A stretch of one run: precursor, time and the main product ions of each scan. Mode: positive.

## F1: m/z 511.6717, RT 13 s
365.105 100, 138.055 55, 263.062 24, 204.088 23, 245.052 22
305.075 14, 186.076 13, 366.111 13, 168.067 13, 144.066 10
247.051 8, 246.052 8, 203.044 6, 264.068 6, 126.055 6
169.034 6, 187.046 5, 169.068 5, 298.080 5, 306.072 4
244.069 4, 161.032 4, 265.063 4, 143.021 4, 191.037 3
286.079 3, 349.104 3, 388.109 3

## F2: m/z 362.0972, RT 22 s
191.039 100, 182.032 63, 279.038 55, 261.029 42, 145.050 29
263.057 24, 170.995 20, 201.006 20, 237.030 19, 200.043 19
97.030 19, 219.018 18, 272.066 17, 189.007 16, 161.026 16
305.085 15, 91.042 14, 85.030 14, 321.048 14, 158.997 14
170.035 12, 163.059 12, 195.019 12, 347.093 12, 127.041 11
143.000 11, 152.025 10, 119.017 9

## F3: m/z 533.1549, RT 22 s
362.097 100, 353.092 39, 272.065 37, 191.039 30, 263.060 22
281.071 20, 200.043 19, 182.033 14, 344.088 11, 321.049 11
363.097 9, 381.067 7, 279.038 6, 261.031 5, 242.056 5
170.032 4, 209.047 3, 332.094 3, 219.017 3, 97.028 3
203.039 3, 323.077 3, 152.023 2, 254.058 2, 322.054 2
302.075 2, 303.042 2

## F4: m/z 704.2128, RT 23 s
365.105 100, 362.097 26, 163.061 11, 366.108 7, 325.113 5
145.050 5, 353.092 4, 363.100 2

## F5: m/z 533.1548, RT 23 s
362.097 100, 272.066 48, 353.092 41, 191.039 41, 263.061 28
281.071 28, 200.044 26, 182.033 21, 279.040 16, 321.049 15
363.099 10, 344.087 9, 261.028 8, 170.032 7, 363.062 6
251.060 6, 354.090 4, 323.080 4, 332.086 4, 192.043 4
242.055 4, 381.069 4, 273.074 4, 97.029 3, 193.036 3
264.063 3, 274.054 3, 355.089 3

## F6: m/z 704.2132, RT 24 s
365.105 100, 362.096 27, 163.060 12, 366.109 5, 325.114 5
353.090 4, 145.051 4, 272.065 2

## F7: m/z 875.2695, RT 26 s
362.097 100, 533.150 11, 363.100 9, 533.656 5, 353.090 5

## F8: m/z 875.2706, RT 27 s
362.096 100, 533.153 11, 363.099 9, 533.655 4, 353.094 4
364.093 3

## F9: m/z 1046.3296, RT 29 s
362.096 100, 533.156 41, 365.105 20, 533.656 19, 363.101 9
325.114 7, 163.061 6, 343.119 5, 364.098 4, 534.158 4
360.148 3

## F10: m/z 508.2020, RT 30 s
120.081 100, 166.086 58, 365.108 17, 121.084 8, 149.057 7
167.094 6, 131.049 5, 163.061 4, 145.049 3, 191.045 3
103.054 2

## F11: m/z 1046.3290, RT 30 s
362.096 100, 533.156 48, 365.108 16, 533.654 16, 363.098 13
534.158 7, 343.124 7, 325.112 6, 163.060 5

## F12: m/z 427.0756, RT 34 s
261.028 100, 279.039 90, 189.006 39, 170.995 29, 177.005 17
280.049 17, 201.012 15, 158.993 13, 219.023 12, 321.052 11
237.025 10, 146.995 9, 263.057 9, 185.013 8, 191.041 8
170.034 8, 108.016 7, 98.988 7, 161.030 7, 365.111 6
140.985 6, 254.057 6, 344.096 6, 325.046 6, 181.963 6
165.022 6, 179.023 5, 195.020 5

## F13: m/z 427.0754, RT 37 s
279.038 100, 261.030 43, 201.009 22, 195.011 18, 237.024 17
189.011 12, 280.044 12, 272.070 8, 255.040 8, 179.022 8
251.082 7, 164.006 7, 171.926 7, 321.057 7, 182.993 7
263.032 7, 297.059 7, 363.068 7, 200.049 6, 185.019 6
204.009 6, 205.030 6, 185.106 6, 191.037 6, 203.023 6
213.011 6, 140.990 6, 173.013 6

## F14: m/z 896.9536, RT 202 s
371.231 100, 240.136 51, 896.955 49, 353.219 49, 116.070 48
327.165 37, 441.210 37, 110.073 36, 298.174 32, 343.231 30
129.101 29, 258.144 28, 372.233 26, 257.125 25, 868.433 24
556.271 23, 313.149 23, 413.221 21, 241.145 20, 868.190 19
354.205 19, 370.171 18, 864.465 16, 213.124 15, 273.117 15
329.220 14, 327.127 14, 871.438 14

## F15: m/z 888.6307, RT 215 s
286.178 100, 183.151 15, 287.184 10, 722.821 10, 211.147 10
763.600 9, 774.026 8, 556.815 8, 114.092 8, 445.225 7
751.557 7, 348.148 7, 826.402 7, 768.813 7, 874.099 7
681.317 7, 191.115 6, 499.235 6, 241.088 6, 845.768 6
173.085 6, 463.742 6, 728.822 6, 802.712 6, 187.091 6
219.110 6, 785.413 6, 432.185 6

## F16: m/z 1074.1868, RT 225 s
286.176 100, 183.150 16, 896.755 11, 774.980 11, 217.080 10
287.182 8, 974.126 7, 706.862 6, 461.883 6, 890.394 6
385.242 6, 873.401 5, 940.115 5, 721.498 5, 845.412 5
211.142 5, 212.141 5, 846.074 4, 184.166 4, 245.093 4
809.833 4, 338.217 4, 979.160 4, 286.113 4, 289.181 4
728.400 4, 913.952 4, 341.189 4

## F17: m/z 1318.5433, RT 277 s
1143.650 100, 354.175 66, 468.261 62, 369.197 61, 453.242 59
572.330 56, 784.939 52, 426.235 45, 862.482 44, 387.202 42
300.171 41, 1144.660 41, 552.313 38, 226.117 38, 272.180 37
572.835 35, 454.249 32, 873.551 32, 663.413 31, 785.441 31
906.039 29, 956.073 29, 415.256 29, 785.940 28, 408.222 28
205.123 27, 1145.642 27, 955.571 25

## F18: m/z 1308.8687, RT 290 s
226.118 100, 355.236 54, 624.373 47, 354.176 41, 511.284 40
183.150 34, 1051.601 33, 323.176 33, 784.938 31, 436.255 29
1052.594 29, 1143.663 26, 197.128 26, 697.370 25, 862.479 25
226.153 24, 227.125 22, 448.234 22, 211.144 21, 1144.642 21
493.278 18, 598.307 18, 512.291 18, 466.245 17, 252.105 16
282.184 16, 1053.589 16, 101.071 15

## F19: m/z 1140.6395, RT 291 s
226.118 100, 323.171 50, 183.149 44, 624.374 41, 355.232 40
169.131 35, 862.471 33, 1051.592 31, 327.168 28, 309.158 27
511.287 25, 354.176 25, 198.124 24, 1053.601 24, 824.465 24
905.485 24, 211.143 23, 408.259 23, 440.247 22, 205.117 21
697.364 21, 473.769 20, 1052.602 18, 426.228 18, 952.540 18
280.168 18, 663.403 18, 696.420 18

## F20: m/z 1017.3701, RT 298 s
226.118 100, 183.153 27, 211.145 24, 354.180 19, 436.261 19
197.125 18, 340.189 16, 549.348 16, 115.087 16, 697.372 15
257.128 14, 132.987 13, 366.152 13, 550.321 13, 622.386 13
327.176 12, 946.550 12, 323.178 11, 889.547 11, 996.551 11
1009.555 11, 207.107 11, 341.148 11, 877.472 11, 146.099 11
230.117 10, 422.241 10, 1013.344 10

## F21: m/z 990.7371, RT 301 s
226.118 100, 183.150 41, 211.144 37, 323.175 24, 354.179 23
115.085 21, 624.368 20, 640.376 19, 129.101 18, 212.144 18
243.143 18, 598.302 17, 327.166 16, 453.245 16, 198.128 15
470.247 14, 204.089 14, 396.227 14, 200.140 14, 641.374 13
110.072 13, 448.232 13, 507.226 13, 227.124 12, 889.535 12
807.445 12, 444.240 11, 753.447 11

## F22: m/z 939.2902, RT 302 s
226.118 100, 183.149 39, 211.146 33, 323.169 25, 198.123 24
511.291 23, 115.088 22, 197.127 20, 396.226 19, 436.252 19
233.126 19, 922.484 18, 226.156 17, 168.067 17, 533.307 17
438.305 16, 245.125 16, 624.377 15, 110.070 15, 204.089 14
863.474 14, 243.149 14, 470.245 13, 186.075 12, 679.386 12
340.192 12, 568.800 12, 583.836 12

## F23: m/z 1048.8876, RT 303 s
226.119 100, 183.149 61, 211.146 52, 198.125 41, 436.258 37
136.075 33, 354.184 32, 663.404 27, 186.077 27, 209.097 26
624.381 25, 309.159 24, 511.281 24, 327.169 24, 453.240 23
598.305 23, 697.372 22, 550.323 22, 408.268 22, 279.135 21
243.143 20, 298.183 19, 226.155 19, 572.330 19, 507.222 18
184.153 18, 625.366 18, 169.132 17

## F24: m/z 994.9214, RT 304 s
226.119 100, 183.147 58, 211.144 57, 323.170 37, 354.175 34
436.254 29, 226.155 27, 169.133 25, 110.070 24, 198.122 22
946.535 18, 453.241 18, 227.121 17, 598.301 17, 129.102 17
624.374 16, 115.087 16, 295.173 16, 309.159 15, 217.131 15
327.162 15, 199.141 14, 243.148 14, 396.225 14, 324.231 14
159.093 13, 230.117 13, 305.160 13

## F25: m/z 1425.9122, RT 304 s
226.119 100, 436.257 80, 323.172 36, 183.151 36, 624.372 34
211.146 33, 511.289 31, 327.163 30, 309.154 27, 598.303 27
1190.168 26, 227.123 25, 893.481 23, 640.880 22, 470.242 20
388.163 20, 408.261 19, 339.205 19, 1059.621 18, 437.265 18
1016.083 18, 640.378 18, 198.125 17, 396.222 16, 1189.914 16
422.232 14, 893.978 14, 697.372 14

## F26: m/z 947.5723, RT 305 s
226.118 100, 211.144 37, 183.149 34, 227.122 23, 110.073 21
198.125 19, 136.081 18, 217.134 17, 354.175 15, 453.243 15
436.254 15, 339.205 15, 169.136 14, 323.173 14, 452.282 14
507.215 13, 410.237 13, 473.240 13, 282.182 13, 862.468 13
340.161 13, 309.157 12, 261.126 12, 260.105 12, 697.365 12
325.188 11, 324.239 11, 120.080 11

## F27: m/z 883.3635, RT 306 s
226.119 100, 211.144 27, 183.146 25, 323.167 23, 354.175 14
624.371 14, 470.244 13, 197.129 12, 453.251 12, 640.379 11
198.121 11, 533.305 10, 324.173 9, 598.299 9, 341.184 9
110.073 9, 507.234 9, 339.203 8, 438.301 8, 697.372 8
436.251 8, 227.123 8, 199.105 8, 365.212 8, 295.176 8
342.185 8, 806.414 8, 753.440 8

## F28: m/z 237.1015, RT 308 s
237.101 100, 219.096 29, 201.077 19, 183.070 14, 178.125 11
184.074 6, 202.079 5, 192.884 4, 119.018 4, 151.042 4
175.045 4, 181.047 4, 137.115 4, 189.069 4, 154.968 4
223.118 4, 166.867 3, 220.095 3, 177.090 3, 131.000 3
175.086 3

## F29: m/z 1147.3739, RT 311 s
226.118 100, 203.121 48, 436.255 41, 183.149 38, 211.145 37
155.117 30, 598.297 29, 511.285 27, 624.369 27, 323.172 26
470.245 23, 327.166 23, 354.177 23, 198.123 21, 197.130 21
1143.649 19, 231.116 19, 697.368 19, 438.306 18, 1059.613 18
101.072 17, 453.247 16, 339.205 16, 169.134 15, 1144.653 15
257.123 15, 226.155 14, 227.123 14

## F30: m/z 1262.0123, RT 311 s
226.119 100, 436.254 64, 183.149 51, 203.122 50, 211.145 44
1059.619 44, 624.376 40, 197.127 33, 697.368 33, 862.476 33
342.185 31, 511.288 29, 327.170 29, 470.239 28, 309.156 28
323.174 28, 946.536 27, 438.307 26, 784.934 25, 507.219 24
388.165 23, 598.299 22, 1143.654 22, 408.267 21, 440.257 20
339.207 20, 441.253 18, 110.074 17

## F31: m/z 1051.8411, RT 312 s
226.119 100, 183.149 44, 211.144 43, 436.254 37, 203.121 30
155.117 30, 197.128 29, 354.177 26, 323.172 24, 624.371 22
511.290 21, 231.117 20, 227.122 18, 598.305 17, 198.125 17
169.133 17, 327.164 16, 507.224 16, 697.376 15, 101.071 14
309.155 13, 862.478 13, 552.312 13, 426.236 13, 946.533 13
282.180 12, 280.165 12, 310.211 12

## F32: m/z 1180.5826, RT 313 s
226.118 100, 211.144 34, 436.254 28, 183.149 21, 624.375 20
697.363 17, 227.123 16, 453.242 15, 169.135 15, 340.166 15
354.175 15, 1144.652 14, 625.366 14, 911.502 13, 309.151 13
480.314 13, 339.210 13, 410.241 12, 212.145 12, 282.182 12
1143.660 12, 198.125 11, 1060.605 11, 606.360 11, 452.291 11
367.234 11, 598.291 11, 578.314 11

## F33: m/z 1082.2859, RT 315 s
226.118 100, 183.149 45, 211.145 35, 323.169 27, 169.133 26
282.184 26, 436.254 26, 509.307 24, 212.144 24, 354.184 23
309.160 22, 511.285 22, 280.168 21, 227.114 21, 453.248 19
286.141 19, 260.103 19, 624.380 18, 198.123 18, 286.176 18
299.167 18, 381.213 18, 946.532 18, 484.259 16, 698.376 16
874.567 16, 466.246 15, 604.328 15

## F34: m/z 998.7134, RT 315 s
226.118 100, 183.148 59, 211.145 48, 453.247 37, 323.172 36
436.255 31, 624.366 31, 198.124 29, 226.152 28, 101.072 26
354.178 25, 327.171 24, 197.130 20, 260.101 20, 268.126 20
507.219 20, 697.370 20, 115.087 18, 598.301 17, 889.534 17
339.207 16, 905.491 15, 511.283 14, 413.743 14, 426.244 13
862.463 13, 207.112 13, 280.167 13

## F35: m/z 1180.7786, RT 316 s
226.119 100, 183.150 42, 211.142 39, 436.255 36, 323.173 31
511.290 30, 340.165 30, 911.498 26, 1143.641 26, 363.167 26
470.243 25, 598.304 23, 198.125 22, 410.238 22, 480.319 21
282.180 21, 207.113 20, 227.120 20, 136.077 20, 367.228 19
268.168 19, 1059.614 19, 453.244 18, 437.255 18, 549.332 18
169.134 17, 473.237 17, 339.197 16

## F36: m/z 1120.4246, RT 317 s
226.118 100, 183.147 47, 211.143 34, 436.256 28, 566.329 27
198.123 23, 549.333 23, 339.200 23, 511.289 23, 323.174 21
539.121 21, 437.228 20, 268.167 20, 115.088 20, 169.096 20
598.303 20, 410.236 18, 578.291 18, 660.867 18, 523.332 18
169.140 17, 197.129 16, 438.222 16, 712.389 16, 552.310 16
396.223 15, 453.247 15, 227.116 15

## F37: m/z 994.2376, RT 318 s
226.119 100, 211.143 59, 183.149 42, 198.125 36, 268.165 29
436.258 27, 453.246 27, 339.204 26, 323.172 25, 340.165 24
226.158 24, 169.132 23, 354.178 23, 410.240 22, 598.299 20
697.360 20, 233.128 19, 911.495 19, 115.085 18, 245.128 18
567.334 17, 566.335 17, 533.309 16, 282.182 16, 227.118 16
209.092 15, 422.238 15, 511.291 15

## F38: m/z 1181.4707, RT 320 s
226.117 100, 436.255 45, 211.142 39, 268.163 37, 183.150 33
511.288 28, 911.500 27, 354.178 24, 453.245 23, 323.170 22
340.160 20, 480.318 18, 410.239 18, 233.130 17, 198.127 17
217.133 17, 566.336 17, 367.233 17, 784.954 16, 411.244 15
465.210 15, 798.400 15, 115.087 14, 227.122 14, 226.150 14
624.370 14, 363.165 14, 228.133 13

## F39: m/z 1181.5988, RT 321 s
226.118 100, 211.143 56, 436.254 53, 183.152 52, 480.318 38
367.232 25, 453.246 24, 1143.653 22, 226.153 21, 408.262 21
323.176 21, 309.162 20, 169.134 20, 198.123 19, 578.327 18
227.123 18, 363.166 18, 572.320 18, 365.205 17, 410.239 17
1059.608 17, 169.097 16, 624.375 16, 354.182 15, 912.496 15
233.130 15, 847.488 15, 588.273 14

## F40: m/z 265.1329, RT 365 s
265.131 100, 247.122 77, 229.110 25, 211.100 16, 248.126 15
249.132 3, 230.111 3, 142.950 2, 179.165 2, 247.207 2
213.094 2, 163.026 2, 212.101 2, 254.097 2, 136.123 2
172.982 2, 173.054 2, 195.051 2

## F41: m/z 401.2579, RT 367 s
265.133 100, 247.122 53, 229.110 14, 211.102 9, 266.136 6
283.142 6, 248.124 6, 249.153 5, 230.114 2

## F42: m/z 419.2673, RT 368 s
265.133 100, 247.122 58, 229.111 24, 211.102 14, 266.135 10
283.144 8, 248.128 5, 267.136 3

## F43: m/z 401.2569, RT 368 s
265.131 100, 247.121 51, 211.098 13, 229.111 11, 283.150 10
249.158 9, 266.136 8, 248.127 5, 329.990 3, 212.111 3
105.031 3

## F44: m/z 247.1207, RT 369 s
247.123 100, 229.113 27, 211.098 25, 124.088 19, 148.093 16
186.051 16, 151.128 12, 133.068 11, 150.069 10, 186.995 10
190.089 10, 179.028 8, 135.079 8, 213.132 8

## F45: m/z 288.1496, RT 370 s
265.132 100, 247.120 80, 229.110 34, 266.135 20, 211.101 19
248.126 18, 107.083 10, 134.938 8, 200.137 8, 132.991 7
156.083 7, 267.129 7, 169.051 7, 283.135 7, 230.108 7
233.062 7, 86.978 7, 230.086 6, 222.923 6, 110.978 6
241.048 6, 255.127 6, 195.087 6, 267.015 6, 212.110 6
268.136 6, 268.873 6, 112.962 6

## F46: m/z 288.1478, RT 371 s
265.132 100, 247.121 44, 266.136 22, 211.098 21, 229.107 16
283.142 11, 95.049 6, 249.125 5, 116.994 5, 133.088 5
153.008 5, 263.095 5, 215.052 5, 184.994 4, 281.104 4
157.052 4, 145.069 4, 248.127 4, 231.044 4, 129.962 4
221.042 4, 231.139 4, 139.052 4, 214.134 4, 160.984 4
248.967 3, 187.853 3, 230.111 3

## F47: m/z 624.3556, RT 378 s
622.029 100, 540.006 14, 558.019 6, 477.991 6, 337.272 4
475.994 4, 455.992 3, 393.972 3, 541.006 3, 234.051 3
413.979 2

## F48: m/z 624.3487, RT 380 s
622.028 100, 540.006 14, 558.014 6, 477.992 5, 475.995 4
455.986 3, 541.006 3, 393.976 2, 413.975 2

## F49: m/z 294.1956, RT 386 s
275.155 100, 149.011 42, 257.141 40, 167.023 38, 239.135 27
276.157 23, 131.002 20, 223.051 17, 112.991 16, 257.212 10
116.986 7, 201.187 7, 273.137 6, 95.086 6, 276.217 5
137.010 5, 142.891 5, 275.220 5, 119.003 5, 149.048 5
245.101 5, 277.144 5, 82.983 4, 100.991 4, 240.196 4
201.015 4, 146.993 4, 131.088 4

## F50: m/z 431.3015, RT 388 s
275.152 100, 223.048 91, 167.023 73, 349.189 53, 331.181 45
149.014 42, 293.163 38, 203.114 33, 131.002 33, 294.193 30
112.027 29, 257.142 22, 224.049 19, 95.085 13, 311.176 13
276.154 11, 258.148 11, 183.179 11, 313.168 10, 350.197 10
319.178 9, 162.040 8, 213.055 6, 239.127 6, 367.195 6
132.005 6, 294.701 5, 149.058 5

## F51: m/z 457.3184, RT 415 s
275.153 100, 293.164 44, 257.143 21, 239.131 11, 276.157 11
277.187 7, 294.167 5, 311.174 5, 258.146 2

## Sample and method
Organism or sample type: Homo sapiens
MS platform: maXis
Study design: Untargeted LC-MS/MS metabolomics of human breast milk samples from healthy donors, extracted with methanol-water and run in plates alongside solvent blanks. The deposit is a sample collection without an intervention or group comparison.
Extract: methanol-water (4:1)
Material: breast milk
Clinical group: healthy
Method: positive ESI, C18 RP-UPLC, maXis Impact, 5 uL injection
Tags: breast milk, GNPS, SEED CMI
